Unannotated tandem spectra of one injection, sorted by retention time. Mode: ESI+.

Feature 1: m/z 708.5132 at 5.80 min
327.0780 14, 383.1410 34, 384.1444 10, 439.2033 62, 440.2070 21, 495.2658 100, 496.2693 44, 497.2724 8, 551.3284 45, 552.3315 23, 607.3915 43, 608.3947 25, 663.4542 28, 664.4578 19

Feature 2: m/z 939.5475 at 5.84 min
497.1810 20, 498.1835 9, 524.1673 8, 556.1959 100, 557.1982 52, 558.1981 17, 569.2037 11, 597.1981 8, 629.2252 82, 630.2280 46, 631.2269 16, 661.2516 26, 662.2547 16, 663.2499 7

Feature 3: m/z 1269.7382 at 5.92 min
461.2323 3, 547.2703 15, 548.2731 6, 607.2918 100, 608.2948 40, 609.2972 4

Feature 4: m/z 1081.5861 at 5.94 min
460.2329 3, 461.2311 4, 547.2703 41, 548.2734 18, 607.2916 100, 608.2950 45, 609.2995 6

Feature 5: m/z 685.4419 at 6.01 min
83.0856 4, 97.1011 3, 111.1168 3, 168.0656 5, 255.0766 7, 269.0919 8, 297.0863 7, 315.0968 34, 316.1003 7, 343.0927 7, 357.1152 2, 375.1188 100, 376.1219 22, 377.1299 2

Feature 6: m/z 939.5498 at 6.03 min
497.1814 19, 498.1839 10, 524.1660 9, 556.1956 95, 557.1981 51, 558.1965 16, 569.2036 10, 597.1992 10, 629.2246 100, 630.2272 61, 631.2258 18, 661.2509 34, 662.2536 22, 663.2538 6

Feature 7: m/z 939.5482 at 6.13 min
497.1817 27, 498.1837 12, 524.1675 10, 527.2054 28, 556.1958 100, 557.1981 55, 558.1968 17, 569.2044 10, 629.2247 97, 630.2275 55, 631.2246 21, 661.2511 32, 662.2534 18, 663.2498 9

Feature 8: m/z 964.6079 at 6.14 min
511.2373 10, 571.2556 17, 581.2397 100, 582.2425 43, 599.2502 74, 600.2526 28, 635.2529 13, 636.2528 11, 653.2603 24, 654.2646 20, 859.5354 46, 860.5395 30, 877.5517 29, 878.5494 21

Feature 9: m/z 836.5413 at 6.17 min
97.1012 5, 327.1341 7, 343.1292 19, 388.1669 6, 403.1502 100, 404.1531 25, 416.1615 10, 434.1723 10, 462.1660 64, 463.1696 19, 494.1923 68, 495.1956 23, 681.4485 10, 682.4526 8

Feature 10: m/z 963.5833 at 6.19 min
547.2431 12, 559.2443 17, 581.2505 18, 593.2505 18, 603.2230 21, 604.2337 12, 611.2575 11, 635.2495 59, 636.2508 27, 653.2618 100, 654.2676 48, 685.2851 22, 686.2961 8, 859.5533 12

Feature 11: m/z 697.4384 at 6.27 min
262.2530 10, 297.0916 8, 323.1084 7, 325.1183 19, 326.1219 6, 351.0977 27, 359.1243 11, 369.1084 100, 370.1118 20, 387.1189 28, 388.1218 9, 401.1348 9, 419.1452 33, 420.1483 9

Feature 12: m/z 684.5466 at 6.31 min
79.0551 36, 83.0863 49, 89.0608 51, 95.0867 100, 102.0684 44, 109.1018 55, 117.0923 99, 121.1021 37, 137.0610 44, 221.1185 57, 277.1847 39, 313.2775 36, 589.4565 35, 590.4579 44

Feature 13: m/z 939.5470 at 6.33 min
497.1812 18, 525.2192 13, 526.2181 11, 556.1953 94, 557.1975 50, 558.1962 16, 601.2297 46, 602.2324 42, 603.2310 22, 629.2245 100, 630.2269 57, 631.2256 19, 661.2508 29, 662.2527 16

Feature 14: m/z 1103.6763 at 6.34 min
81.0707 5, 93.0704 5, 95.0864 4, 134.9832 4, 137.0610 5, 335.2612 4, 347.2236 9, 349.2035 4, 459.2191 10, 667.4547 100, 668.4583 41, 669.4699 9, 779.4467 46, 780.4499 23

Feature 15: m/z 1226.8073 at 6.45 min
203.1066 13, 217.1591 2, 219.1744 8, 259.1689 100, 260.1723 17

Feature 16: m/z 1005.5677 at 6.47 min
83.0860 3, 95.0862 3, 405.1427 5, 421.1368 4, 519.3026 8, 556.1971 35, 629.2239 19, 659.3708 12, 661.2617 3, 681.3467 26, 682.3609 10, 937.5865 100, 938.5905 69, 939.5928 16

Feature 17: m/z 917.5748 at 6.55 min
80.0554 7, 102.0687 9, 117.0922 10, 479.2521 8, 537.2590 8, 547.2424 6, 551.2657 100, 552.2704 57, 553.2773 11, 565.2545 8, 597.2443 6, 607.2626 9, 639.2826 20, 640.2700 12

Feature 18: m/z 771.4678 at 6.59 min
124.0822 3, 315.0664 3, 333.0714 100, 334.0749 19, 347.0875 14, 351.0986 3, 365.0982 50, 366.1009 11, 369.1079 3, 379.1144 14, 380.1177 3, 429.1288 11, 430.1339 3, 461.1571 3

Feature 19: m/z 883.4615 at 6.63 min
187.0366 100, 188.0400 8, 270.9854 14, 289.0016 4, 323.1967 7, 329.0277 25, 330.0375 3, 453.3339 58, 454.3378 20, 547.2427 3, 605.2368 38, 606.2418 17, 607.2467 8, 883.4614 48

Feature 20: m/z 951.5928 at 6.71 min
440.1611 18, 458.1704 23, 538.2203 33, 539.2249 23, 580.2321 17, 597.2348 100, 598.2389 49, 641.2624 24, 672.2779 25, 673.2932 18, 883.4598 25, 884.4623 18, 919.5567 17, 951.5920 75

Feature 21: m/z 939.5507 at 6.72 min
497.1815 17, 498.1847 8, 524.1648 4, 556.1959 100, 557.1979 50, 558.1970 16, 569.2038 7, 570.2059 4, 629.2248 76, 630.2274 43, 631.2256 13, 661.2513 15, 662.2545 8, 663.2480 4

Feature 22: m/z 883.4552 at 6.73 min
117.0918 3, 198.9662 4, 228.9792 3, 270.9857 23, 286.9828 3, 323.1961 13, 324.2043 3, 329.0276 32, 378.2210 3, 547.2463 9, 605.2355 84, 606.2401 29, 607.2510 15, 883.4603 100

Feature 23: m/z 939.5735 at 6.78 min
497.1817 18, 498.1844 9, 521.3080 6, 556.1956 100, 557.1980 52, 558.1968 17, 569.2036 6, 629.2245 77, 630.2272 45, 631.2258 16, 659.3616 7, 661.2518 15, 662.2529 9, 683.3606 15

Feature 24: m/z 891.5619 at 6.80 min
243.1168 7, 295.1071 8, 327.1336 7, 535.2341 17, 536.2385 7, 539.2393 21, 553.2450 46, 554.2479 17, 563.2294 7, 581.2398 100, 582.2436 41, 612.2545 11, 613.2659 62, 614.2693 33

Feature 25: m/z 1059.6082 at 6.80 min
134.9819 18, 279.1168 5, 283.1077 17, 311.1052 11, 311.1380 100, 312.1414 23, 329.1550 5, 339.1350 17, 357.1511 11, 621.5002 8, 622.5039 11, 653.2441 9, 717.2892 9, 734.4963 10

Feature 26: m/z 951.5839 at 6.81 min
538.2209 35, 539.2262 24, 580.2316 13, 581.2397 13, 597.2348 100, 598.2388 48, 599.2455 13, 613.2661 18, 641.2609 20, 672.2789 28, 673.2841 23, 919.5585 15, 920.5637 13, 951.5850 49

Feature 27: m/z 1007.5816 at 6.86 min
521.3159 8, 556.1949 52, 557.1987 27, 558.2087 10, 629.2243 38, 630.2304 22, 631.2307 7, 659.3749 10, 661.2684 10, 683.3571 19, 684.3789 8, 939.6013 100, 940.6057 65, 941.6239 10

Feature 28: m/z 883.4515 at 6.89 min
119.0860 4, 177.0573 6, 198.9665 6, 270.9865 31, 289.0000 5, 323.2008 12, 329.0273 49, 513.1843 4, 573.2106 12, 574.2102 6, 605.2365 100, 606.2407 31, 607.2523 28, 883.4603 89

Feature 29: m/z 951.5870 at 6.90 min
538.2199 39, 539.2255 26, 553.2455 13, 580.2328 14, 597.2349 100, 598.2390 56, 605.2355 11, 613.2649 20, 641.2677 16, 672.2797 21, 673.2812 22, 883.4658 12, 885.4738 12, 951.5834 50

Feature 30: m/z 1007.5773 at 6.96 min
95.0861 5, 556.1949 100, 557.1963 48, 558.2059 16, 629.2233 53, 630.2266 42, 661.2651 13, 662.2596 8, 683.2574 6, 683.3769 18, 684.3738 6, 939.6003 95, 940.6072 57, 941.6191 15

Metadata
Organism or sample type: Zea mays with Bacillus subtilis
Acquired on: Q-Exactive
Preparation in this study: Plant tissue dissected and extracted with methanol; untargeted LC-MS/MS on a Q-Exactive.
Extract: methanol
Treatment: Bacillus subtilis inoculation
Material: corn plant tissue
Dataset: Corn-Bacillus Interaction V
